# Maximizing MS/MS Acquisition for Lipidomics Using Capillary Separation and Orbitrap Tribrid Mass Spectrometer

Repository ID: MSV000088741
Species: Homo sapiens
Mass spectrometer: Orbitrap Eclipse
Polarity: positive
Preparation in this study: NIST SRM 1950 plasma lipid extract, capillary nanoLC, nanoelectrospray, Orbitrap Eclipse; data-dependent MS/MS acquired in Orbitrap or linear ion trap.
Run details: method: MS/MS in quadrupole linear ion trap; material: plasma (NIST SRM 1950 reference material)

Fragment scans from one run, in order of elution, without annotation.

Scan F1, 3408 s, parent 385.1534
m/z 56.9680 [9] | 71.0460 [23] | 72.9820 [20] | 91.0200 [12] | 100.9631 [44] | 111.0220 [73] | 129.0161 [100] | 147.0641 [52] | 148.9230 [8] | 167.1360 [7] | 222.2310 [7] | 223.1360 [7] | 223.9780 [8] | 224.9940 [6] | 225.9520 [7] | 226.9780 [18] | 228.0180 [18] | 229.9230 [5] | 241.1530 [6] | 241.9910 [4] | 285.0630 [20] | 302.0431 [7] | 317.1790 [6] | 328.9540 [5] | 355.0070 [31]

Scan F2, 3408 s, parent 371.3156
m/z 57.0031 [12] | 71.0300 [15] | 72.9800 [67] | 74.0990 [7] | 75.0051 [14] | 91.1111 [72] | 93.0350 [26] | 101.0820 [14] | 101.9591 [5] | 103.0771 [7] | 111.0920 [30] | 112.1030 [16] | 113.0730 [13] | 121.1300 [7] | 129.0460 [33] | 129.9830 [15] | 130.9010 [6] | 142.8630 [5] | 146.9631 [11] | 148.0370 [5] | 149.0681 [21] | 150.8720 [6] | 151.1780 [7] | 162.9420 [5] | 167.0421 [6] | 185.1381 [6] | 268.8071 [5] | 271.0200 [15] | 285.0320 [38] | 285.9920 [10] | 287.0391 [100] | 300.9840 [21] | 302.9150 [7] | 327.2360 [5] | 355.0150 [22] | 357.1380 [57]

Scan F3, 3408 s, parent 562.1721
m/z 88.9540 [26] | 112.0080 [45] | 118.0530 [26] | 120.1630 [41] | 159.0020 [49] | 175.0460 [32] | 241.9470 [26] | 257.0210 [24] | 268.9801 [52] | 283.2100 [39] | 287.0290 [100] | 291.9360 [39] | 294.1021 [33] | 299.7240 [50] | 311.7731 [55] | 314.1490 [29] | 324.9731 [48] | 329.2490 [50] | 334.7650 [59] | 351.9200 [54] | 396.1750 [33] | 397.4670 [24] | 407.0530 [54] | 419.8560 [30] | 433.3180 [35] | 448.0261 [34] | 461.9910 [39] | 470.3990 [32] | 500.3860 [32] | 502.0690 [58] | 503.1070 [47] | 516.1180 [62] | 529.5121 [31] | 531.4350 [29] | 544.1611 [80] | 553.4020 [54]

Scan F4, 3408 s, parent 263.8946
m/z 57.0290 [21] | 72.0860 [11] | 85.0640 [11] | 85.9740 [19] | 101.0220 [26] | 102.0701 [14] | 105.9150 [18] | 115.1071 [22] | 130.9210 [13] | 131.8740 [19] | 133.1061 [18] | 140.0181 [11] | 145.0150 [20] | 146.0050 [36] | 159.9061 [30] | 161.9510 [100] | 162.9471 [30] | 167.8310 [14] | 172.8550 [20] | 174.0150 [11] | 174.8110 [10] | 177.1260 [14] | 181.9670 [26] | 190.1760 [14] | 191.0140 [11] | 196.9640 [29] | 199.8441 [24] | 209.8381 [13] | 215.8700 [11] | 217.9450 [67] | 219.0730 [40] | 222.0410 [22] | 234.0700 [11] | 236.2710 [9] | 246.0791 [29] | 257.9190 [10]

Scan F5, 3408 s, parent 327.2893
m/z 56.9760 [7] | 67.0310 [6] | 71.0840 [8] | 85.0240 [8] | 95.1330 [10] | 98.9760 [100] | 137.1230 [5] | 153.0060 [35] | 171.1320 [5] | 174.9700 [15] | 214.8730 [4] | 215.2510 [5] | 227.9130 [5] | 229.0890 [7] | 233.0300 [40] | 251.0050 [14] | 308.9670 [4]

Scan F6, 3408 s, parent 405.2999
m/z 56.9921 [24] | 71.0330 [36] | 72.9651 [16] | 85.0810 [11] | 91.0761 [12] | 123.0670 [8] | 125.1101 [12] | 149.0901 [100] | 150.1010 [17] | 151.1550 [20] | 168.9000 [14] | 221.0530 [27] | 222.0870 [32] | 223.1350 [49] | 224.0070 [28] | 225.0011 [21] | 225.9200 [9] | 226.2400 [15] | 226.8240 [38] | 227.2340 [15] | 227.7840 [11] | 228.2090 [50] | 229.0860 [13] | 239.2391 [29] | 240.0490 [28] | 241.0600 [36] | 242.0330 [34] | 296.1301 [10] | 297.0621 [17] | 298.1150 [89] | 299.7191 [12] | 300.1100 [12] | 301.1001 [12] | 301.9690 [29] | 311.0360 [7] | 345.2660 [10]

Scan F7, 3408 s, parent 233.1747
m/z 54.9570 [26] | 56.9701 [100] | 58.9060 [49] | 69.0271 [32] | 81.0340 [20] | 82.9841 [43] | 84.9100 [54] | 93.0660 [22] | 94.9840 [38] | 101.0931 [29] | 103.1031 [17] | 104.9641 [26] | 117.0331 [15] | 119.1041 [42] | 131.0331 [30] | 132.9281 [39] | 144.9040 [70] | 147.0120 [28] | 148.9980 [45] | 150.8850 [18] | 158.9420 [51] | 161.0451 [38] | 162.1140 [15] | 162.9001 [74] | 173.0511 [58] | 175.0410 [39] | 177.0610 [89] | 178.8911 [18] | 190.8330 [15] | 191.1771 [32] | 194.8320 [83] | 205.2301 [49] | 214.8410 [44] | 215.1861 [51] | 217.1851 [23] | 218.9630 [71]

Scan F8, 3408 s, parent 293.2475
m/z 56.9281 [13] | 58.9390 [9] | 68.9851 [8] | 70.9490 [4] | 85.0161 [7] | 95.0250 [5] | 101.0650 [100] | 109.0871 [7] | 123.0540 [42] | 131.1291 [4] | 148.9550 [27] | 153.0411 [4] | 163.1740 [8] | 180.8260 [5] | 202.2200 [4] | 209.0710 [10] | 232.9770 [7] | 237.2920 [4] | 242.9590 [5] | 257.2281 [8] | 275.0750 [7]

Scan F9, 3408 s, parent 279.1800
m/z 56.9801 [35] | 59.0550 [12] | 67.0760 [6] | 69.0100 [18] | 71.0180 [13] | 72.9521 [60] | 81.0150 [14] | 83.0071 [15] | 85.1011 [7] | 91.0470 [48] | 95.1131 [18] | 97.0741 [22] | 107.0930 [8] | 109.0780 [26] | 111.1370 [15] | 121.1150 [6] | 123.1570 [7] | 131.0340 [8] | 134.9670 [15] | 146.9730 [8] | 149.0040 [16] | 150.0140 [20] | 151.0170 [36] | 163.0060 [6] | 165.0180 [6] | 178.9511 [8] | 207.0630 [9] | 209.2471 [6] | 210.9791 [6] | 220.9241 [14] | 224.8660 [11] | 225.1780 [10] | 238.9261 [20] | 263.0580 [6] | 265.0120 [51] | 267.0771 [100]

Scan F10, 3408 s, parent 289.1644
m/z 56.9310 [51] | 62.9031 [14] | 71.0520 [17] | 80.9720 [38] | 95.0820 [25] | 97.0931 [19] | 99.0020 [75] | 101.0640 [24] | 109.1130 [27] | 120.9460 [24] | 125.0230 [26] | 133.0431 [20] | 134.9550 [23] | 145.0220 [17] | 145.9550 [13] | 147.0300 [23] | 149.0410 [31] | 151.0790 [19] | 159.0690 [14] | 163.0671 [28] | 164.1881 [22] | 183.0670 [13] | 187.0040 [22] | 189.2270 [15] | 191.0801 [14] | 201.0820 [31] | 205.0820 [19] | 215.0171 [27] | 216.8290 [13] | 219.2490 [13] | 229.0230 [100] | 231.1461 [38] | 243.2760 [35] | 243.9490 [13] | 246.9510 [37] | 271.1430 [57]

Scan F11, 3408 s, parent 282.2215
m/z 54.9480 [17] | 56.9420 [56] | 69.0710 [12] | 71.0450 [35] | 72.9301 [68] | 83.0921 [15] | 85.1020 [14] | 87.0901 [10] | 91.0801 [31] | 94.9170 [16] | 97.8740 [11] | 101.0690 [16] | 105.0010 [9] | 106.9490 [14] | 113.9780 [13] | 115.0010 [13] | 119.0070 [10] | 122.9951 [17] | 127.1541 [12] | 133.1241 [19] | 152.0930 [10] | 154.0341 [23] | 165.0381 [21] | 180.1450 [12] | 193.9841 [11] | 196.9320 [13] | 198.1501 [16] | 219.2060 [9] | 222.1470 [47] | 225.0260 [12] | 236.0801 [24] | 239.9901 [35] | 264.2580 [32] | 266.1560 [17] | 268.0120 [100] | 280.2330 [11]

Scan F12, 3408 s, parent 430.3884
m/z 56.9500 [15] | 59.9180 [7] | 69.8900 [6] | 71.0030 [15] | 71.9350 [8] | 73.0170 [22] | 84.9470 [12] | 85.9930 [7] | 91.1271 [28] | 91.9590 [10] | 98.9650 [22] | 122.8770 [9] | 129.0110 [9] | 149.0630 [8] | 149.9920 [9] | 168.0891 [9] | 179.2121 [6] | 184.1641 [8] | 186.1350 [16] | 187.0770 [6] | 203.2511 [25] | 203.8180 [9] | 204.2450 [26] | 206.2030 [6] | 209.1241 [13] | 229.9840 [6] | 283.1360 [9] | 298.1800 [15] | 326.2591 [10] | 330.1960 [8] | 342.0101 [16] | 359.0100 [32] | 359.9051 [100] | 368.0200 [5] | 373.2030 [6] | 394.9841 [5]

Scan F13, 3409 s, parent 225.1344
m/z 54.9841 [90] | 57.0081 [8] | 68.9690 [9] | 78.9830 [9] | 81.0831 [29] | 95.0610 [7] | 97.1031 [4] | 99.0720 [4] | 104.9990 [100] | 147.0240 [14] | 197.0851 [9] | 209.0840 [9]

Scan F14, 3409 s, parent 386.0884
m/z 73.0370 [24] | 74.0220 [9] | 90.9750 [29] | 144.9460 [4] | 149.0210 [21] | 150.0570 [16] | 160.9260 [4] | 162.9560 [8] | 167.0780 [20] | 168.0940 [10] | 217.0251 [6] | 219.0000 [29] | 221.1250 [33] | 222.0450 [36] | 225.0661 [86] | 226.0591 [100] | 226.7400 [7] | 227.2021 [9] | 227.9980 [14] | 238.9880 [37] | 239.9620 [49] | 244.9971 [29] | 262.8600 [13] | 282.0600 [7] | 296.1670 [22] | 298.8800 [14] | 300.0170 [34] | 313.9320 [5] | 327.2470 [6] | 357.9500 [7]

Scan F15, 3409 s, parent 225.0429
m/z 57.0130 [5] | 59.0230 [6] | 59.9700 [8] | 69.0110 [4] | 72.9731 [12] | 73.9890 [11] | 75.0500 [9] | 77.0310 [5] | 77.9121 [71] | 89.0971 [7] | 90.9950 [6] | 91.9241 [13] | 93.0061 [7] | 93.8840 [10] | 95.0170 [8] | 109.0540 [5] | 117.9501 [62] | 118.8850 [6] | 121.9390 [54] | 130.0030 [5] | 135.9171 [7] | 137.0780 [5] | 138.8390 [4] | 139.9110 [100] | 149.0550 [37] | 150.0370 [79] | 163.9241 [11] | 165.0390 [6] | 167.8961 [9] | 169.9900 [5] | 178.0910 [9] | 182.1770 [10] | 188.1221 [7] | 195.9420 [16] | 197.8530 [4] | 206.9591 [4]

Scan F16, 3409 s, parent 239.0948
m/z 54.9690 [7] | 56.9530 [17] | 57.9100 [14] | 58.9140 [10] | 71.9900 [9] | 72.9220 [47] | 73.8760 [14] | 89.0310 [16] | 90.9710 [36] | 91.9991 [21] | 96.0501 [8] | 96.9821 [8] | 103.0980 [7] | 104.9531 [11] | 105.9611 [7] | 109.0301 [15] | 111.1090 [9] | 119.9900 [14] | 124.9800 [7] | 134.0660 [9] | 135.0951 [13] | 137.1831 [7] | 148.9910 [10] | 149.8231 [12] | 152.0800 [11] | 155.1420 [8] | 158.1370 [24] | 170.2161 [8] | 194.0531 [13] | 195.0630 [7] | 205.0671 [9] | 207.9920 [7] | 210.0140 [7] | 212.2221 [15] | 216.8860 [14] | 222.0790 [100]

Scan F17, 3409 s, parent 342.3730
m/z 55.0080 [20] | 56.0861 [9] | 56.9470 [100] | 69.0120 [16] | 71.0620 [38] | 71.8890 [11] | 74.0050 [12] | 83.0400 [29] | 85.0900 [42] | 91.9960 [8] | 97.1200 [30] | 99.0921 [46] | 100.1161 [16] | 142.9830 [9] | 159.8891 [12] | 161.0151 [7] | 165.0950 [14] | 171.0090 [9] | 175.2010 [8] | 187.1691 [9] | 199.0560 [8] | 218.8460 [8] | 221.0820 [10] | 223.1201 [16] | 226.0070 [11] | 240.1400 [7] | 245.2861 [9] | 254.7521 [11] | 260.3030 [7] | 268.0600 [8] | 269.8980 [7] | 284.8700 [7] | 295.8800 [8] | 306.0840 [8] | 326.0250 [9] | 327.0871 [7]

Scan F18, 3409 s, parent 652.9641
m/z 86.0190 [13] | 193.1330 [11] | 259.8470 [10] | 297.1571 [20] | 309.9581 [10] | 324.1210 [9] | 352.9160 [12] | 354.9200 [18] | 368.9601 [10] | 400.8270 [9] | 401.9581 [35] | 427.8151 [38] | 441.2860 [15] | 443.9880 [9] | 450.9690 [10] | 462.0930 [9] | 468.6690 [11] | 469.5160 [23] | 469.9350 [11] | 481.2550 [24] | 483.8810 [19] | 484.7610 [17] | 486.2350 [20] | 511.8370 [24] | 512.6930 [10] | 515.7610 [26] | 526.9890 [100] | 527.5260 [8] | 547.0120 [14] | 554.0001 [91] | 586.0110 [50] | 593.2410 [14] | 594.0080 [9] | 595.2261 [11] | 632.4840 [12] | 637.4260 [9]

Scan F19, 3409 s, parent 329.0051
m/z 56.9660 [7] | 91.0231 [100] | 98.9140 [36] | 148.9670 [37] | 176.8920 [4] | 180.1010 [5] | 193.0810 [5] | 194.0660 [4] | 197.8070 [5] | 221.0560 [9] | 223.0260 [27] | 231.1471 [6] | 240.9610 [28] | 288.7730 [4] | 289.1501 [5] | 312.8661 [5]

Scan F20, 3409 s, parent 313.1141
m/z 54.8941 [40] | 57.0150 [4] | 81.0671 [20] | 91.0861 [100] | 92.0301 [50] | 99.1100 [5] | 148.9270 [42] | 149.9280 [27] | 225.1151 [48] | 225.9720 [6]

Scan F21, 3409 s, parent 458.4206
m/z 70.0500 [21] | 73.9060 [28] | 105.9151 [32] | 113.0561 [34] | 127.1410 [100] | 140.1331 [57] | 152.9841 [33] | 167.1420 [41] | 170.9320 [18] | 172.8350 [33] | 176.1450 [30] | 203.1570 [79] | 207.1510 [20] | 211.0480 [36] | 212.2410 [21] | 215.2600 [16] | 217.0050 [23] | 229.2311 [16] | 248.8570 [37] | 252.1480 [20] | 255.1350 [67] | 265.0880 [50] | 267.1060 [32] | 321.3010 [24] | 356.1631 [39] | 358.8810 [18] | 363.4241 [17] | 387.3651 [22] | 398.2801 [29] | 403.3180 [27] | 414.1320 [17] | 423.3670 [20] | 440.3490 [25] | 440.7940 [43] | 452.9470 [21] | 454.3020 [17]

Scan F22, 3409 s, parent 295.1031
m/z 54.9681 [22] | 56.9700 [30] | 58.0480 [9] | 71.0540 [25] | 73.0040 [27] | 74.0681 [17] | 74.9620 [10] | 81.0621 [6] | 83.1050 [8] | 85.0650 [18] | 86.9910 [7] | 92.0740 [29] | 93.1000 [22] | 96.1080 [9] | 97.0250 [8] | 98.9960 [21] | 106.8770 [8] | 125.0510 [7] | 135.9210 [8] | 142.0980 [9] | 175.2090 [10] | 203.0510 [10] | 219.7960 [7] | 225.0180 [24] | 226.0240 [42] | 227.0080 [75] | 227.9740 [100] | 230.1040 [18] | 232.9601 [7] | 237.9820 [9] | 240.0630 [9] | 251.8561 [7] | 280.1701 [7] | 282.1450 [18] | 283.3210 [8] | 283.8620 [21]

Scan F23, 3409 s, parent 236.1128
m/z 44.9410 [6] | 55.9780 [15] | 56.9550 [65] | 57.8880 [25] | 77.0100 [9] | 95.0360 [49] | 103.9610 [11] | 105.0240 [11] | 107.0640 [7] | 122.9990 [5] | 134.0211 [4] | 135.1051 [5] | 140.9491 [58] | 158.9480 [10] | 170.9770 [4] | 179.1140 [25] | 180.0851 [51] | 193.9741 [8] | 197.9580 [5] | 218.0260 [7] | 219.0500 [100]

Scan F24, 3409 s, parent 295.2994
m/z 73.0711 [22] | 90.9850 [24] | 225.0910 [100] | 227.0320 [15]

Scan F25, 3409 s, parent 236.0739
m/z 42.9030 [18] | 56.9540 [68] | 58.9370 [48] | 59.9990 [17] | 73.0280 [10] | 81.1021 [16] | 86.9150 [37] | 91.0050 [12] | 95.0171 [25] | 98.0240 [13] | 110.1441 [11] | 122.0510 [100] | 124.1440 [24] | 144.9920 [10] | 149.1820 [11] | 150.1440 [15] | 153.8590 [9] | 158.9320 [16] | 160.1050 [19] | 161.9730 [25] | 163.9240 [83] | 165.0520 [10] | 167.0970 [12] | 167.9200 [11] | 172.0440 [11] | 178.1281 [20] | 179.0220 [15] | 182.0400 [78] | 192.0041 [20] | 193.0431 [26] | 202.1840 [10] | 203.0030 [13] | 209.9640 [11] | 219.8491 [29] | 221.1060 [57] | 223.1320 [10]

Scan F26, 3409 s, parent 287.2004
m/z 54.9660 [17] | 56.9600 [21] | 57.9700 [17] | 62.9351 [19] | 68.9831 [66] | 81.0020 [11] | 83.0221 [15] | 97.0770 [11] | 99.0450 [96] | 111.0410 [90] | 125.0480 [16] | 135.0781 [9] | 143.0660 [11] | 143.8881 [12] | 159.0860 [10] | 161.0820 [10] | 161.9711 [100] | 162.8910 [16] | 171.9521 [20] | 173.9061 [12] | 175.0360 [18] | 185.0480 [10] | 187.0230 [12] | 189.9760 [11] | 213.1240 [18] | 215.8660 [17] | 216.9330 [9] | 217.9250 [63] | 220.0430 [14] | 241.1181 [15] | 245.1110 [14] | 245.9540 [16] | 269.0921 [28] | 269.9980 [16] | 270.7350 [10] | 271.1670 [10]

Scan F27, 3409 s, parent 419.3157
m/z 56.9410 [18] | 71.0460 [15] | 141.9860 [4] | 145.1410 [4] | 147.1021 [4] | 148.9070 [18] | 150.0460 [8] | 150.9450 [16] | 154.8541 [5] | 159.0540 [5] | 171.1871 [100] | 172.1871 [47] | 195.0200 [5] | 244.9440 [4] | 246.1310 [11] | 330.2020 [5] | 333.1301 [7] | 335.8981 [4] | 372.9521 [4] | 377.3081 [5] | 393.2101 [6] | 403.4540 [9]

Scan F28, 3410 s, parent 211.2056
m/z 54.9270 [17] | 56.9751 [35] | 58.9260 [13] | 67.0390 [19] | 69.0000 [26] | 71.0101 [28] | 83.0430 [21] | 85.0770 [23] | 90.9820 [26] | 95.0500 [100] | 98.9100 [11] | 105.0250 [89] | 107.0080 [18] | 109.1140 [39] | 111.1130 [25] | 112.0840 [12] | 118.9270 [10] | 121.1071 [11] | 123.0220 [34] | 125.0360 [10] | 126.8780 [8] | 137.0890 [16] | 140.0240 [68] | 141.0571 [16] | 149.0900 [42] | 151.0431 [19] | 153.0071 [16] | 155.1580 [53] | 165.1050 [25] | 167.9741 [12] | 169.1570 [12] | 175.0571 [21] | 183.0741 [83] | 192.9291 [16] | 195.0860 [10] | 201.0860 [22]

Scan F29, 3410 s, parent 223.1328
m/z 73.0370 [25] | 74.0371 [4] | 75.0011 [11] | 91.0011 [24] | 93.0340 [11] | 109.0040 [4] | 121.0730 [6] | 148.9740 [100] | 177.1200 [8] | 209.0020 [12]

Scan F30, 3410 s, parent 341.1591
m/z 54.9030 [10] | 56.9950 [6] | 73.0910 [100] | 81.0521 [5] | 91.1070 [85] | 99.0041 [80] | 269.0191 [4] | 281.1240 [4] | 325.0730 [42]

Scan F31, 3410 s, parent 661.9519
m/z 120.0130 [26] | 192.0080 [10] | 336.8150 [20] | 359.0530 [11] | 371.6680 [11] | 383.6690 [18] | 411.4271 [28] | 411.8410 [30] | 424.2680 [13] | 426.4060 [30] | 426.8730 [29] | 428.1120 [17] | 452.8221 [18] | 453.7580 [62] | 454.0830 [30] | 466.7190 [10] | 467.0390 [10] | 468.7540 [48] | 469.1670 [11] | 470.1230 [19] | 482.9270 [31] | 484.1440 [11] | 495.7461 [37] | 496.2321 [18] | 510.0070 [22] | 510.8290 [98] | 511.3350 [18] | 535.9170 [11] | 537.4620 [12] | 537.8901 [74] | 566.0131 [18] | 578.0240 [20] | 597.5310 [13] | 619.8351 [100] | 620.3951 [14] | 646.1390 [13]

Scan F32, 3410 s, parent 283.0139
m/z 54.9991 [11] | 88.0340 [37] | 141.9810 [100]

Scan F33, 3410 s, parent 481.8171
m/z 66.9480 [27] | 71.0520 [14] | 90.9240 [80] | 102.0070 [18] | 107.0600 [15] | 129.0820 [14] | 136.1001 [21] | 139.8941 [28] | 152.0931 [15] | 166.2130 [22] | 256.8770 [21] | 260.9320 [25] | 295.0580 [17] | 299.9570 [37] | 301.0160 [31] | 303.9921 [18] | 311.2131 [21] | 318.8180 [13] | 342.3520 [16] | 351.0570 [21] | 352.9380 [19] | 369.6620 [48] | 370.0470 [69] | 375.9701 [14] | 383.7340 [14] | 389.8720 [55] | 397.3150 [48] | 398.9470 [18] | 407.9180 [100] | 419.8020 [29] | 425.3730 [41] | 426.4220 [76] | 437.9540 [44] | 440.1671 [22] | 453.4400 [26] | 463.9190 [47]

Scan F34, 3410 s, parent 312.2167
m/z 56.9570 [14] | 72.9580 [9] | 73.9920 [9] | 91.0600 [16] | 92.0880 [5] | 133.0870 [5] | 165.0340 [4] | 221.1250 [19] | 222.0810 [49] | 224.9611 [19] | 226.0440 [23] | 227.9110 [9] | 239.0771 [27] | 240.0580 [100] | 249.1630 [5]

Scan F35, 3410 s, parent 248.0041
m/z 56.9820 [13] | 57.9210 [9] | 68.9511 [17] | 81.0080 [8] | 93.0110 [8] | 99.1250 [8] | 107.0260 [12] | 113.9531 [16] | 114.9910 [15] | 115.9841 [25] | 121.0570 [21] | 123.0891 [7] | 125.0410 [9] | 128.0610 [13] | 129.9001 [12] | 134.0950 [22] | 136.1240 [12] | 136.9330 [11] | 139.1090 [8] | 145.9950 [13] | 148.1451 [11] | 148.9591 [14] | 153.1120 [12] | 159.9851 [15] | 163.9020 [100] | 164.8930 [7] | 169.8791 [9] | 176.0220 [9] | 178.1231 [18] | 187.9841 [19] | 190.1210 [7] | 219.9781 [37] | 229.8250 [9] | 230.1830 [9] | 235.9280 [11] | 237.9991 [9]

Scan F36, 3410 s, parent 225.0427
m/z 54.9520 [100] | 72.9790 [23] | 83.0451 [51] | 95.0120 [5] | 121.0340 [4] | 209.1040 [5]

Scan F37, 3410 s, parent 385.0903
m/z 72.9930 [19] | 73.8770 [6] | 74.9091 [8] | 91.0920 [18] | 99.0350 [9] | 148.9920 [22] | 150.9671 [10] | 161.9200 [27] | 167.0121 [19] | 172.0351 [9] | 174.0411 [12] | 217.9601 [14] | 219.8280 [7] | 221.1550 [25] | 221.9910 [9] | 223.1990 [28] | 225.0270 [60] | 225.9991 [21] | 227.0551 [100] | 228.0580 [12] | 229.0190 [15] | 239.0560 [30] | 239.8771 [9] | 241.1330 [37] | 244.8810 [9] | 246.0580 [48] | 263.8750 [8] | 282.9320 [10] | 297.1950 [12] | 298.1121 [7] | 299.2080 [9] | 300.0381 [6] | 301.0300 [29] | 315.1011 [9] | 341.0061 [6] | 358.9140 [15]

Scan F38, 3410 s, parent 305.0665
m/z 56.9180 [15] | 68.9790 [19] | 80.9230 [9] | 88.9960 [9] | 95.0330 [7] | 104.9920 [8] | 109.0871 [11] | 111.1450 [39] | 112.1190 [30] | 113.1451 [9] | 132.9940 [11] | 135.1421 [7] | 144.9611 [45] | 149.1130 [14] | 160.0950 [6] | 160.9170 [30] | 162.9791 [81] | 163.9631 [35] | 170.9040 [9] | 172.0281 [8] | 172.9580 [17] | 179.0290 [10] | 188.8900 [9] | 215.0850 [11] | 216.8310 [26] | 217.1510 [16] | 219.0140 [100] | 233.1711 [6] | 241.0591 [6] | 245.0100 [54] | 247.2010 [9] | 250.8740 [6] | 259.0401 [16] | 262.9930 [38] | 269.0060 [7] | 287.2301 [25]

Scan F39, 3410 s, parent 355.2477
m/z 56.9501 [4] | 72.9641 [60] | 90.9661 [69] | 267.1060 [4] | 268.9500 [10] | 285.0370 [100]

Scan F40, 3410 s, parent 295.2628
m/z 72.9641 [23] | 91.0551 [21] | 225.0031 [100] | 226.9541 [16]
